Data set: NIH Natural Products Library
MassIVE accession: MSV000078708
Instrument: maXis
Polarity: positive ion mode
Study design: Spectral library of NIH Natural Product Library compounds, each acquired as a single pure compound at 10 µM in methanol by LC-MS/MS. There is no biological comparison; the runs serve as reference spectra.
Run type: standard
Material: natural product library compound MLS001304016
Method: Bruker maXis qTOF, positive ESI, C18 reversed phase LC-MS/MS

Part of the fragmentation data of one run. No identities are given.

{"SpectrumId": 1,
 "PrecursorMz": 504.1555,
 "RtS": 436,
 "mz_array": [123.1204, 137.0883, 151.1451, 162.1284, 163.1157, 176.0833, 179.0750, 190.1209, 197.0755, 208.1206, 216.1015, 236.1258, 243.0294, 254.1408, 257.1092, 268.2534, 297.9362, 332.1793, 358.2345, 390.2065, 393.2041, 395.2669, 444.3018, 447.1759, 463.1708, 489.3594, 495.6933, 501.3406, 501.3795, 502.3668],
 "intensity_array": [21, 25, 25, 17, 59, 29, 32, 24, 18, 20, 24, 100, 21, 30, 33, 10, 13, 25, 20, 24, 10, 31, 19, 21, 18, 24, 20, 20, 47, 21]}

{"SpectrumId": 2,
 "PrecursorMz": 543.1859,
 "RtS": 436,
 "mz_array": [156.9375, 160.9370, 164.9484, 183.2082, 184.8869, 191.1011, 194.9640, 216.9861, 217.9864, 219.0035, 220.9988, 227.0971, 233.0107, 236.1107, 236.9586, 250.0197, 259.0179, 261.0623, 267.9797, 275.0468, 329.1055, 332.1150, 333.1023, 353.8632, 372.1967, 419.1734, 427.3338, 438.1188, 449.6921, 451.1536, 509.1372, 509.1793, 523.2422, 540.3940, 541.3472, 541.3928],
 "intensity_array": [40, 37, 31, 28, 44, 28, 26, 35, 41, 30, 29, 31, 28, 37, 26, 34, 50, 26, 28, 45, 28, 31, 34, 34, 25, 37, 25, 31, 26, 28, 27, 27, 31, 100, 26, 40]}

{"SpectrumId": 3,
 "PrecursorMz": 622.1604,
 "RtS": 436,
 "mz_array": [117.0749, 166.9148, 180.9362, 184.8876, 184.9363, 188.9406, 199.0144, 222.9561, 223.8009, 224.9445, 241.9575, 242.9525, 242.9814, 243.9532, 273.0239, 300.7806, 331.1038, 347.0449, 406.7369, 411.1379, 425.1478, 463.1793, 520.3280, 535.8184, 537.3932, 539.4254, 578.3087, 578.3422, 580.3271, 581.3359, 589.8962, 598.2934, 619.4313, 619.4692, 620.3828, 620.4311],
 "intensity_array": [29, 29, 28, 24, 22, 22, 31, 25, 34, 29, 23, 100, 36, 21, 30, 23, 23, 21, 23, 28, 21, 28, 27, 24, 67, 28, 26, 35, 31, 23, 22, 23, 46, 31, 36, 23]}

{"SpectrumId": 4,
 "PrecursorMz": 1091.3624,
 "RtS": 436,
 "mz_array": [175.9540, 188.9392, 226.9501, 237.7466, 240.9583, 241.9694, 242.9539, 242.9829, 276.0280, 277.8165, 292.7408, 296.1149, 299.9390, 323.8752, 327.1141, 364.7621, 367.0654, 377.9553, 380.8978, 409.1430, 410.1526, 411.1461, 437.1861, 442.2946, 461.3051, 465.7572, 555.2113, 572.4843, 577.3306, 578.3336, 578.4284, 579.3347, 580.3383, 581.6544, 609.1398, 835.1542],
 "intensity_array": [6, 7, 7, 8, 21, 9, 14, 7, 8, 6, 6, 6, 7, 6, 6, 9, 6, 8, 7, 39, 10, 24, 6, 8, 8, 8, 8, 8, 100, 45, 7, 43, 18, 7, 6, 6]}

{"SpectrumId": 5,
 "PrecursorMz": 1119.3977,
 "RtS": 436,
 "mz_array": [226.9501, 235.9333, 337.8558, 352.3522, 365.1043, 371.1675, 378.9697, 387.1381, 387.2634, 409.2777, 417.1994, 420.1845, 441.1108, 479.3508, 484.2830, 517.4265, 518.8354, 521.3932, 537.3917, 538.3951, 539.3440, 539.3997, 539.4688, 540.4013, 543.3681, 544.3614, 563.1604, 603.3889, 604.2882, 606.3333, 614.2739, 622.8820, 629.7856, 648.0873, 661.8141, 944.6133],
 "intensity_array": [13, 8, 8, 10, 8, 7, 6, 7, 6, 9, 8, 8, 6, 6, 9, 7, 6, 6, 100, 18, 6, 23, 6, 9, 8, 7, 6, 19, 7, 6, 8, 7, 7, 7, 6, 6]}

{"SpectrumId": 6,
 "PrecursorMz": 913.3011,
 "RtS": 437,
 "mz_array": [148.0972, 156.1357, 158.9660, 162.9353, 176.0543, 176.0728, 234.8829, 246.0577, 259.1076, 260.1210, 280.2135, 289.1288, 305.0967, 323.3311, 327.8777, 351.0944, 358.3194, 395.1838, 399.2071, 400.2139, 401.2092, 401.9505, 402.2429, 403.2164, 404.3042, 410.1439, 420.8702, 505.4586, 537.3949, 538.3864, 611.9922, 853.6262, 857.6083, 883.9719, 910.6627, 911.5277],
 "intensity_array": [7, 8, 8, 7, 6, 9, 6, 7, 9, 6, 7, 6, 7, 7, 6, 6, 6, 6, 100, 24, 12, 7, 7, 6, 7, 10, 7, 10, 8, 6, 6, 8, 8, 6, 6, 6]}

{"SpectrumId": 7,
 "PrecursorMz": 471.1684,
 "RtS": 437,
 "mz_array": [126.0841, 143.0712, 172.1152, 178.9605, 185.0744, 203.0440, 252.8822, 282.2662, 287.0411, 303.1393, 388.2863, 389.8449, 426.3100, 427.2104, 427.3174, 438.9691, 455.3187, 462.8368, 469.4111],
 "intensity_array": [67, 78, 98, 100, 73, 89, 62, 62, 60, 84, 80, 98, 73, 73, 51, 31, 60, 24, 56]}

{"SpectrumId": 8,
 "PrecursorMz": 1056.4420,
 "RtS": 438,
 "mz_array": [537.3932, 538.3974, 539.3964, 540.3951],
 "intensity_array": [100, 96, 34, 14]}

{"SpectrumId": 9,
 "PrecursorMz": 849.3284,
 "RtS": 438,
 "mz_array": [115.0316, 129.9896, 143.0170, 145.0179, 158.9610, 161.0279, 197.9825, 226.9532, 244.2285, 265.9669, 321.3122, 329.2256, 331.1292, 331.2233, 333.1859, 336.1459, 337.0954, 337.1392, 386.8601, 397.2122, 463.2008, 466.2814, 513.2383, 537.3982, 538.3912, 543.0295, 549.0989, 553.4681, 627.5301, 674.3766, 779.5332, 779.5776, 791.4982, 808.0050, 846.3904, 846.5583],
 "intensity_array": [28, 31, 26, 34, 34, 22, 26, 30, 16, 24, 18, 28, 23, 26, 22, 20, 34, 24, 30, 25, 25, 22, 24, 96, 100, 26, 22, 26, 32, 36, 29, 19, 20, 27, 21, 20]}

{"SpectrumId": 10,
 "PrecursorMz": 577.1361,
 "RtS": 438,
 "mz_array": [107.9815, 168.9422, 170.9393, 185.8932, 186.9721, 198.8686, 224.9520, 229.0330, 240.9623, 241.9604, 242.9654, 243.0545, 249.1491, 283.2739, 311.2850, 336.1974, 366.1364, 371.1534, 409.1369, 409.1419, 409.3828, 410.1463, 412.1581, 425.3084, 491.7404, 573.4139, 574.8828, 575.3219, 575.4101],
 "intensity_array": [7, 24, 67, 27, 26, 17, 27, 19, 100, 39, 58, 10, 21, 31, 17, 24, 33, 18, 27, 22, 10, 22, 20, 29, 9, 27, 22, 5, 53]}

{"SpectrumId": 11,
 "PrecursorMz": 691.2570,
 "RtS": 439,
 "mz_array": [171.0129, 173.0778, 174.0558, 175.0314, 213.0829, 219.2188, 248.0037, 262.2506, 263.1668, 272.8927, 306.9355, 310.1343, 313.1771, 333.2153, 333.2443, 337.8855, 350.8300, 362.2240, 368.3902, 395.3663, 426.3228, 435.2786, 537.2112, 538.3788, 539.3954, 574.5106, 605.4179, 619.4402, 619.9654, 649.4112, 655.5729, 655.6697, 659.9372, 661.1546, 685.5510, 688.3992],
 "intensity_array": [76, 78, 90, 50, 70, 80, 66, 78, 82, 76, 72, 58, 66, 62, 100, 88, 68, 84, 58, 74, 60, 72, 66, 60, 88, 76, 64, 62, 52, 58, 60, 60, 88, 62, 68, 66]}

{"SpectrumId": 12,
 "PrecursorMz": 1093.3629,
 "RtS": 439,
 "mz_array": [168.9422, 193.2229, 200.9736, 224.9400, 234.1456, 237.0017, 240.9568, 241.9585, 242.9546, 289.0952, 339.1305, 348.3257, 350.1668, 372.8002, 375.3253, 391.8441, 403.1449, 404.3286, 408.9360, 409.1463, 410.1440, 411.1400, 411.7380, 412.1524, 413.1490, 451.1330, 473.7076, 577.3347, 578.2515, 578.3373, 579.3342, 580.3348, 581.3307, 582.3542, 745.4459, 915.7579],
 "intensity_array": [14, 9, 10, 8, 14, 9, 37, 13, 9, 8, 8, 9, 10, 8, 9, 10, 10, 11, 9, 57, 17, 24, 9, 8, 12, 8, 9, 100, 10, 48, 57, 31, 15, 12, 8, 10]}

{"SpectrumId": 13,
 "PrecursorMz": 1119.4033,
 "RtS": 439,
 "mz_array": [142.0234, 157.0050, 165.1480, 213.8185, 226.9534, 227.9590, 265.9605, 301.0710, 304.6871, 320.8560, 339.2918, 387.1503, 395.0695, 398.1930, 405.8428, 409.3229, 418.1069, 445.3223, 460.0796, 475.1165, 537.3976, 537.9496, 538.3914, 539.3950, 540.3865, 543.3842, 544.3945, 547.3333, 550.0793, 561.4384, 601.3259, 603.3904, 603.4704, 603.5242, 604.4119, 606.4271],
 "intensity_array": [8, 10, 8, 10, 10, 6, 6, 7, 7, 7, 7, 7, 7, 10, 6, 8, 7, 7, 6, 7, 100, 8, 38, 23, 10, 7, 10, 8, 6, 6, 6, 15, 9, 9, 9, 7]}

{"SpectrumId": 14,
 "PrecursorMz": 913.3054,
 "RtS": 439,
 "mz_array": [129.9892, 135.0038, 150.8885, 174.9339, 183.0872, 197.1379, 209.0809, 244.9665, 283.8705, 301.2161, 329.0937, 334.8157, 358.3065, 397.2800, 399.2113, 400.0379, 400.2091, 401.2070, 401.2769, 402.1544, 402.2094, 402.3500, 405.8508, 445.2509, 474.7522, 503.0725, 537.4036, 539.3796, 541.8203, 746.4941, 749.4561, 825.5604, 877.0807, 909.6849, 910.7537, 911.4506],
 "intensity_array": [16, 12, 13, 15, 16, 11, 16, 16, 11, 11, 11, 13, 15, 15, 100, 11, 46, 16, 10, 13, 18, 15, 22, 11, 15, 14, 45, 13, 16, 11, 12, 15, 18, 13, 12, 11]}

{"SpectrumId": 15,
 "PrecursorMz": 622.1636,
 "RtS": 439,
 "mz_array": [136.9184, 153.0082, 158.8784, 168.9351, 188.9421, 193.9429, 207.7908, 208.1122, 240.9600, 241.9552, 242.9603, 242.9925, 250.1806, 282.8118, 299.0541, 317.1378, 331.0969, 370.2146, 371.1074, 410.1524, 411.1448, 438.7653, 528.7202, 530.2728, 537.3946, 538.3950, 545.3980, 562.4387, 577.3394, 578.4961, 579.3134, 580.3218, 581.4486, 619.3808, 619.4410, 620.3718],
 "intensity_array": [37, 36, 58, 39, 33, 44, 36, 37, 79, 43, 44, 33, 33, 33, 37, 44, 34, 33, 38, 40, 31, 31, 42, 32, 100, 52, 37, 43, 41, 41, 82, 47, 36, 35, 34, 35]}

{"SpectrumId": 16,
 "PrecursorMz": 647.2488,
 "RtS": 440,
 "mz_array": [121.0140, 137.0106, 138.9872, 139.0037, 200.0070, 239.1268, 274.1105, 277.1736, 316.3763, 329.1550, 351.0985, 355.2952, 369.2617, 374.3042, 381.7299, 391.1471, 391.3046, 392.3212, 394.3815, 419.1657, 420.1075, 435.1873, 439.1989, 441.3203, 471.3454, 472.1321, 507.5823, 536.8838, 537.3866, 538.3790, 543.3734, 561.3794, 561.4164, 562.8730, 643.8592, 645.1982],
 "intensity_array": [57, 94, 93, 80, 78, 80, 70, 93, 100, 59, 80, 70, 69, 69, 80, 61, 54, 76, 59, 83, 96, 72, 48, 76, 65, 94, 50, 52, 65, 63, 69, 85, 65, 76, 52, 56]}

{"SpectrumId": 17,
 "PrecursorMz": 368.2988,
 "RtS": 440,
 "mz_array": [128.1396, 160.9068, 165.1174, 309.1537, 311.2890, 313.3250, 324.3127, 339.3101],
 "intensity_array": [95, 26, 98, 67, 88, 88, 52, 100]}

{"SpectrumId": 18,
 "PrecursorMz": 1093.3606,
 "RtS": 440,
 "mz_array": [128.9520, 187.2089, 240.9528, 242.9629, 269.8697, 276.8755, 281.9690, 289.8775, 302.1252, 304.9721, 321.8765, 337.8599, 349.9210, 352.2518, 357.2750, 368.1916, 371.3547, 374.1541, 374.8859, 409.1412, 410.1585, 411.1421, 412.1456, 413.1343, 485.0811, 489.2763, 494.7549, 560.1894, 568.1122, 577.3322, 578.3321, 579.1617, 579.3318, 580.3426, 580.4077, 583.2545],
 "intensity_array": [7, 7, 40, 17, 9, 8, 8, 7, 9, 7, 7, 7, 6, 6, 8, 8, 8, 8, 9, 29, 12, 14, 7, 7, 6, 8, 6, 8, 7, 100, 26, 6, 61, 21, 8, 8]}

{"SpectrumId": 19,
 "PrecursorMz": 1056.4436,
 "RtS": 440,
 "mz_array": [537.3936, 538.3972, 539.3968, 540.3942],
 "intensity_array": [100, 96, 37, 13]}

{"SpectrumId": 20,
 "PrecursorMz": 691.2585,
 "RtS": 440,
 "mz_array": [167.1439, 173.0797, 216.9263, 217.0963, 226.0997, 255.1442, 262.8633, 284.9008, 299.8945, 323.1632, 326.8661, 352.9506, 367.1955, 384.3943, 389.2953, 465.2124, 473.2918, 479.7610, 501.8233, 517.3049, 537.3889, 538.3978, 539.3677, 553.2768, 569.3653, 571.4283, 593.9692, 605.4326, 612.3129, 634.3447, 658.9507, 667.8807, 674.3359, 676.5861, 680.2096, 687.4178],
 "intensity_array": [40, 56, 53, 38, 25, 27, 41, 35, 48, 47, 31, 41, 35, 41, 31, 32, 28, 59, 45, 38, 100, 40, 50, 27, 16, 34, 34, 16, 34, 39, 36, 41, 40, 34, 45, 33]}

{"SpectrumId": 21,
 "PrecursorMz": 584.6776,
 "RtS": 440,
 "mz_array": [109.1012, 112.0500, 133.0821, 143.0190, 153.0623, 158.9637, 175.1130, 189.1337, 226.9534, 233.1143, 298.2149, 316.1993, 318.1949, 329.2381, 331.1657, 346.8785, 357.2901, 389.1972, 408.0189, 421.2584, 421.2942, 422.2642, 423.2586, 445.2215, 501.8099, 507.3447, 517.2234, 521.4324, 557.8412, 576.3679, 582.3724],
 "intensity_array": [71, 64, 50, 100, 79, 73, 59, 88, 80, 61, 50, 54, 54, 62, 46, 46, 29, 66, 82, 54, 79, 45, 62, 50, 82, 68, 55, 46, 62, 38, 64]}

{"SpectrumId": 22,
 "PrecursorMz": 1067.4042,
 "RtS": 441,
 "mz_array": [158.9587, 172.1182, 195.1949, 218.9212, 236.8914, 277.0212, 313.1810, 343.2701, 346.9632, 357.9148, 414.7643, 419.2024, 420.2013, 423.8935, 428.5242, 437.1908, 490.3246, 491.3432, 517.8572, 519.0673, 527.7550, 537.3905, 538.3940, 539.3582, 539.3851, 540.4313, 549.3386, 550.3431, 551.4247, 553.1078, 553.2597, 553.3651, 554.3694, 555.3668, 556.3773, 982.6958],
 "intensity_array": [13, 15, 17, 16, 15, 15, 13, 13, 14, 15, 21, 19, 15, 18, 17, 19, 15, 15, 16, 13, 14, 48, 34, 17, 14, 13, 25, 22, 31, 16, 17, 100, 67, 33, 17, 14]}

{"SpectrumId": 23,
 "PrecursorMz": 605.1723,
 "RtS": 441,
 "mz_array": [120.0264, 179.0033, 199.0848, 201.1288, 228.1377, 229.1294, 244.9509, 246.1421, 246.1474, 280.1805, 331.1693, 364.0254, 367.3023, 367.9052, 386.9701, 422.5055, 460.1650, 465.3283, 478.3365, 486.9150, 491.2421, 517.0333, 517.3819, 534.0330, 537.3903, 538.3927, 539.3945, 540.3896, 542.8538, 584.3413, 602.3659, 602.4001, 603.2455, 603.3143, 603.4434, 603.5143],
 "intensity_array": [23, 15, 14, 16, 15, 13, 14, 13, 13, 17, 12, 16, 13, 18, 17, 18, 12, 13, 18, 19, 12, 13, 15, 14, 75, 78, 20, 12, 13, 17, 14, 13, 12, 16, 100, 12]}

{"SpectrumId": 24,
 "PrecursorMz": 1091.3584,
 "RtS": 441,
 "mz_array": [158.9612, 240.9583, 241.2767, 241.9495, 242.9535, 347.7946, 355.0964, 370.8314, 376.8576, 387.8123, 393.1532, 409.1467, 409.2137, 410.0878, 410.1475, 411.1440, 413.1405, 413.2214, 439.1530, 442.2239, 481.2531, 537.3817, 552.8976, 573.3472, 574.3389, 575.6895, 576.9700, 577.3356, 577.4290, 578.3380, 579.3315, 580.3309, 581.3480, 674.5634, 804.9324, 1089.7228],
 "intensity_array": [8, 32, 9, 8, 20, 12, 8, 10, 11, 12, 8, 46, 8, 9, 8, 39, 8, 9, 12, 8, 12, 8, 13, 8, 8, 10, 9, 100, 9, 33, 74, 16, 17, 10, 8, 9]}

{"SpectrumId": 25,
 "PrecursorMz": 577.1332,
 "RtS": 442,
 "mz_array": [123.9789, 135.1195, 155.1749, 168.9392, 186.9476, 191.1013, 193.9761, 222.9623, 224.9400, 225.9560, 235.9122, 240.9629, 241.9598, 242.9540, 265.1400, 283.1064, 334.8958, 404.1205, 407.1870, 409.1517, 409.2661, 410.1402, 411.1364, 412.1096, 449.2833, 460.3535, 462.3578, 533.3846, 567.1591, 573.9764, 575.2885, 575.3798],
 "intensity_array": [10, 30, 27, 40, 33, 26, 23, 37, 12, 24, 35, 100, 30, 69, 34, 34, 29, 23, 32, 34, 23, 24, 21, 19, 33, 21, 24, 30, 19, 8, 26, 39]}

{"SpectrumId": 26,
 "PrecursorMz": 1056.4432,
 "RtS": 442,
 "mz_array": [537.3937, 538.3974, 539.3961, 540.3956],
 "intensity_array": [100, 91, 35, 10]}

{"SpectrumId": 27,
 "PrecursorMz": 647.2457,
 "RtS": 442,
 "mz_array": [104.9831, 117.0728, 121.0140, 132.1195, 137.0083, 139.0060, 144.0395, 147.1180, 155.0038, 156.9925, 184.0066, 205.0457, 239.9584, 272.9288, 291.1224, 299.2882, 347.1565, 359.8868, 371.1649, 389.2443, 392.2973, 403.1448, 462.9529, 483.3686, 527.3939, 533.0446, 537.3819, 552.2800, 561.4005, 562.4150, 562.4669, 562.8682, 604.4877, 632.4313, 643.9248, 645.4742],
 "intensity_array": [52, 48, 100, 38, 38, 53, 34, 46, 32, 45, 35, 36, 36, 37, 43, 40, 32, 46, 36, 37, 41, 29, 47, 56, 49, 35, 73, 32, 36, 49, 37, 66, 35, 38, 41, 37]}

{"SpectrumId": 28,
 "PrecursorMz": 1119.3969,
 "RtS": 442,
 "mz_array": [158.9662, 226.9534, 250.8767, 252.7939, 265.9767, 301.1366, 346.7932, 349.3813, 350.8225, 355.3252, 363.9305, 371.1802, 372.8347, 388.1534, 421.8267, 425.1278, 446.7977, 447.8964, 451.9407, 461.2543, 466.3249, 473.0840, 473.1533, 492.2966, 526.4710, 537.3954, 538.3933, 539.0534, 539.4164, 552.2286, 603.3951, 606.8535, 703.2144, 743.5234, 814.7365, 1117.7247],
 "intensity_array": [8, 8, 8, 8, 8, 7, 8, 7, 8, 8, 6, 6, 7, 8, 7, 6, 9, 7, 6, 7, 6, 6, 9, 8, 6, 100, 39, 9, 22, 8, 9, 11, 6, 8, 8, 13]}

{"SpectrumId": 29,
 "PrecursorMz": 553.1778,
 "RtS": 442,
 "mz_array": [177.1178, 207.0571, 251.0755, 261.0306, 270.0366, 276.1740, 281.1742, 285.1530, 294.1732, 299.3557, 329.1263, 332.1808, 344.2591, 358.2238, 361.9514, 365.2303, 373.1693, 378.2267, 379.2144, 401.9710, 407.2394, 414.4848, 415.4822, 421.1894, 437.1951, 438.2319, 486.4674, 491.3125, 495.8713, 550.3643, 550.6149, 551.3522, 551.4066, 551.6180, 551.6724],
 "intensity_array": [26, 26, 29, 32, 25, 36, 18, 37, 24, 31, 25, 30, 22, 33, 41, 42, 29, 24, 20, 26, 35, 24, 24, 33, 18, 30, 16, 27, 16, 12, 36, 30, 37, 100, 24]}

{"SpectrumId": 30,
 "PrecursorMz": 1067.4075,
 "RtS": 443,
 "mz_array": [119.0842, 175.1499, 216.0244, 237.9066, 265.9732, 301.2093, 344.8281, 363.7826, 408.2643, 427.3057, 463.1158, 464.7236, 470.8013, 489.2941, 489.8666, 491.3301, 507.1835, 536.7226, 537.3938, 538.1991, 538.3920, 538.4225, 543.8608, 546.1282, 550.3300, 551.4030, 551.4574, 553.2604, 553.3672, 554.3705, 555.3561, 556.3587, 559.3044, 604.1161, 762.8484, 1003.5129],
 "intensity_array": [8, 11, 11, 8, 12, 8, 9, 10, 11, 13, 9, 9, 12, 9, 8, 11, 10, 9, 60, 15, 23, 10, 9, 8, 12, 18, 12, 13, 100, 62, 26, 19, 9, 8, 9, 9]}
